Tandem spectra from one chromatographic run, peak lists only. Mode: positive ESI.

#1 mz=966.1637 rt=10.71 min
966.1622[1000] / 964.1818[236] / 962.6727[179] / 961.6753[140] / 963.1647[122] / 803.2260[121] / 943.1566[91] / 931.1183[81] / 944.6486[81] / 963.6823[75] / 802.9142[67] / 393.2585[65] / 962.1445[62] / 962.2221[62]

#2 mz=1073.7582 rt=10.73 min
1073.7545[1000] / 87.0444[487] / 203.1305[433] / 1053.2349[374] / 989.6772[299] / 319.2158[257] / 1071.2507[219] / 1053.7200[209] / 249.1643[193] / 197.1241[187] / 822.2008[182] / 881.6183[182] / 112.1202[176] / 972.6757[176]

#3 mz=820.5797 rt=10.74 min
820.5739[1000] / 816.5753[263] / 817.0511[231] / 803.2097[193] / 117.0910[187] / 87.0427[182] / 818.5801[172] / 706.8116[149] / 337.1086[145] / 417.2429[145] / 258.1688[140] / 706.1541[140] / 818.0771[140] / 273.2003[128]

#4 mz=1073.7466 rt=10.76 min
1073.7623[1000] / 1053.2202[592] / 1071.7509[326] / 279.1769[299] / 1053.7070[288] / 87.0395[283] / 631.4055[261] / 203.1295[250] / 1052.7236[250] / 1047.7402[217] / 796.5517[212] / 1024.1991[206] / 200.1236[196] / 115.0748[190]

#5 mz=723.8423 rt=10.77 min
685.4394[1000] / 723.8328[631] / 87.0428[400] / 686.4391[382] / 721.5052[305] / 81.0299[226] / 117.0915[186] / 721.8447[176] / 186.1241[169] / 203.1299[143] / 200.1239[141] / 720.4920[105] / 215.1438[98] / 664.4600[98]

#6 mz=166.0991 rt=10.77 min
166.0985[1000] / 124.0870[654] / 123.9183[60] / 149.0666[56] / 125.0890[44] / 84.0464[39] / 100.9568[35] / 82.0245[34]

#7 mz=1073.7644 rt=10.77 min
175.1304[1000] / 1053.2147[851] / 87.0458[806] / 1054.6871[687] / 989.6601[671] / 863.1108[627] / 154.1432[597] / 708.4603[597] / 1068.9254[597] / 260.9820[567] / 1052.7135[522] / 269.1859[507] / 200.1080[463] / 415.2269[433]

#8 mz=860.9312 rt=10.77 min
860.9336[1000] / 859.2731[319] / 803.2277[226] / 802.8978[142] / 854.5902[116] / 853.5836[103] / 858.5851[97] / 856.5755[95] / 857.6785[95] / 380.2474[92] / 612.9093[90] / 554.8580[85] / 783.0505[77] / 803.1479[77]

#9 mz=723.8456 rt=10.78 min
685.4375[1000] / 723.8375[837] / 87.0432[596] / 721.5110[397] / 686.4401[353] / 117.0892[295] / 186.1231[213] / 200.1231[180] / 157.1266[164] / 244.1642[161] / 305.8752[153] / 621.4141[143] / 718.1628[124] / 563.3742[122]

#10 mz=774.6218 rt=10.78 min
706.6329[1000] / 707.6319[643] / 771.5113[230] / 725.8458[169] / 708.6404[166] / 772.5218[150] / 771.6259[144] / 772.4739[141] / 771.0280[127] / 772.6307[122] / 729.6097[119] / 770.6349[111] / 697.1537[108] / 206.1429[105]

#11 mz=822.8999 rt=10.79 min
822.8966[1000] / 820.5844[948] / 820.2276[611] / 802.8886[604] / 803.5533[556] / 803.2265[507] / 819.8915[469] / 820.9304[326] / 803.8931[253] / 807.9138[243] / 101.0946[215] / 87.0438[201] / 787.0211[201] / 821.0741[198]

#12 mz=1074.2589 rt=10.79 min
1052.7236[1000] / 1074.2672[809] / 1053.2332[698] / 87.0430[555] / 1053.7100[508] / 1024.6991[444] / 99.0829[389] / 1071.2906[381] / 1003.6429[357] / 1069.1996[349] / 564.3906[333] / 1068.0139[325] / 1070.7690[325] / 882.6719[317]

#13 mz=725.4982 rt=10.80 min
725.4944[1000] / 685.4390[256] / 723.1622[166] / 723.4982[164] / 723.8381[138] / 686.4433[132] / 87.0430[73] / 247.8332[37] / 687.4412[34] / 305.8727[33] / 203.1303[32] / 117.0930[31] / 81.0292[30] / 229.1426[29]

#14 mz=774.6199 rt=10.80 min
706.6367[1000] / 707.6407[471] / 774.6105[104] / 770.6145[98] / 726.1568[88] / 286.7369[75] / 772.0094[73] / 771.5200[71] / 707.3007[65] / 708.6104[61] / 728.6320[61] / 226.9501[60] / 337.1108[60] / 726.4781[58]

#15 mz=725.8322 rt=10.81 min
725.8333[1000] / 685.4384[156] / 723.5027[123] / 723.8406[99] / 724.1757[82] / 686.4408[79] / 87.0439[73] / 723.1625[62] / 258.1639[46] / 267.1790[42] / 215.1449[36] / 117.0900[31] / 81.0300[26] / 203.1295[26]

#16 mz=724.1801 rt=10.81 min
685.4352[1000] / 87.0437[579] / 117.0913[369] / 724.1824[336] / 686.4456[286] / 721.5103[281] / 679.4635[243] / 175.1351[214] / 706.4788[204] / 200.1271[188] / 722.1913[181] / 157.1218[179] / 467.3065[168] / 389.2505[159]

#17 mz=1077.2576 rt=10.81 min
1077.2507[1000] / 1075.7277[774] / 1074.7610[250] / 1073.2543[150] / 1074.2688[128] / 1073.7614[99] / 87.0453[74] / 1053.7476[65] / 1075.2706[61] / 1053.2328[51] / 233.1742[42] / 117.0906[41] / 853.5909[37] / 679.4587[35]

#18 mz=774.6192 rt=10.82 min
706.6330[1000] / 707.6313[330] / 728.6088[165] / 708.6315[83] / 770.6215[79] / 772.6695[79] / 186.1295[66] / 226.9493[64] / 771.0207[59] / 772.0499[59] / 99.0799[55] / 716.4902[51] / 594.9217[49] / 725.8400[49]

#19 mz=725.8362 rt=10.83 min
725.8334[1000] / 685.4359[167] / 723.8451[113] / 724.1806[84] / 686.4395[66] / 723.1649[55] / 87.0433[48] / 723.4970[47] / 722.5139[30] / 286.8611[29] / 467.3101[27] / 233.1739[26] / 99.0812[26] / 175.1338[26]

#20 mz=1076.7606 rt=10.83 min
1073.7386[1000] / 1074.2690[897] / 1053.2191[613] / 1073.2311[556] / 1074.7701[527] / 563.3764[341] / 175.1323[272] / 1052.7491[259] / 1053.7197[235] / 1068.8800[235] / 1047.7076[210] / 1074.6714[185] / 389.2469[177] / 912.6196[165]

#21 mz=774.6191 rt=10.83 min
706.6360[1000] / 707.6312[276] / 726.1693[103] / 389.2505[77] / 771.4915[73] / 706.5628[72] / 725.8298[69] / 771.5723[69] / 244.1644[68] / 708.6453[68] / 725.5005[68] / 242.2847[65] / 768.3697[65] / 195.0008[55]

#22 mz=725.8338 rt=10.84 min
725.8342[1000] / 685.4379[125] / 724.1899[83] / 723.8387[74] / 723.5092[65] / 117.0903[52] / 87.0432[51] / 723.1585[43] / 686.4420[42] / 175.1330[38] / 331.2267[30] / 81.0316[30] / 233.1709[27] / 99.0791[27]

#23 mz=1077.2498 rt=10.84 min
1077.2510[1000] / 1075.7267[360] / 1074.7690[141] / 1074.2582[133] / 1073.7482[128] / 1075.2734[99] / 233.1736[52] / 1053.2271[48] / 679.4525[43] / 1074.4778[36] / 505.3518[32] / 1052.7031[30] / 157.1216[29] / 1073.2549[29]

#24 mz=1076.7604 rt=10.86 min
1076.7443[1000] / 1074.7747[167] / 1074.2573[161] / 1073.2487[70] / 1073.7473[67] / 911.6381[50] / 679.4760[45] / 337.1067[35] / 1053.2250[33] / 795.5354[30] / 313.1956[24] / 680.4761[24] / 912.6407[22] / 87.0432[21]

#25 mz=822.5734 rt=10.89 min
822.5707[1000] / 820.9197[340] / 820.5626[276] / 819.8945[154] / 803.2299[141] / 820.2310[129] / 615.5765[89] / 186.1208[82] / 802.8988[82] / 117.0904[81] / 87.0466[80] / 786.5467[80] / 233.1733[75] / 802.5236[74]

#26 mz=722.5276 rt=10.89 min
685.4402[1000] / 325.2218[894] / 525.3538[873] / 117.0914[849] / 87.0448[822] / 438.2877[822] / 175.1318[773] / 409.2672[758] / 505.3409[652] / 467.3162[641] / 621.4271[577] / 719.4965[571] / 273.1871[565] / 233.1738[541]

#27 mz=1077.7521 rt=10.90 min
1077.7554[1000] / 1074.7749[296] / 1076.2263[248] / 1074.2765[212] / 1075.7369[181] / 1075.2745[176] / 1073.7543[78] / 679.4651[48] / 853.6025[47] / 969.6615[43] / 505.3227[35] / 911.6385[29] / 81.0301[28] / 854.6029[27]

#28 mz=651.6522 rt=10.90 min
337.1065[1000] / 338.1119[210] / 648.4439[114] / 648.7767[53] / 339.1147[52] / 649.4315[41]

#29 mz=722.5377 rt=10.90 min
685.4366[1000] / 117.0897[841] / 305.8734[525] / 496.3337[456] / 175.1339[400] / 467.3167[400] / 718.8481[381] / 505.3415[377] / 447.2974[370] / 438.2870[343] / 563.3769[343] / 389.2520[339] / 331.2141[316] / 718.1747[305]

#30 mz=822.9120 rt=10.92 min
822.9053[1000] / 820.9134[465] / 820.5842[460] / 821.2402[273] / 87.0437[248] / 820.2397[199] / 175.1348[151] / 670.4572[114] / 226.9536[104] / 554.3636[99] / 99.0802[98] / 615.5941[95] / 496.3246[94] / 802.8872[92]

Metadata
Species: Homo sapiens
Mass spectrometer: maXis
Study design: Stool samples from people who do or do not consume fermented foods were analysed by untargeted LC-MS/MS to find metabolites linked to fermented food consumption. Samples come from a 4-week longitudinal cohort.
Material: feces
Dataset: Danone fermentation study
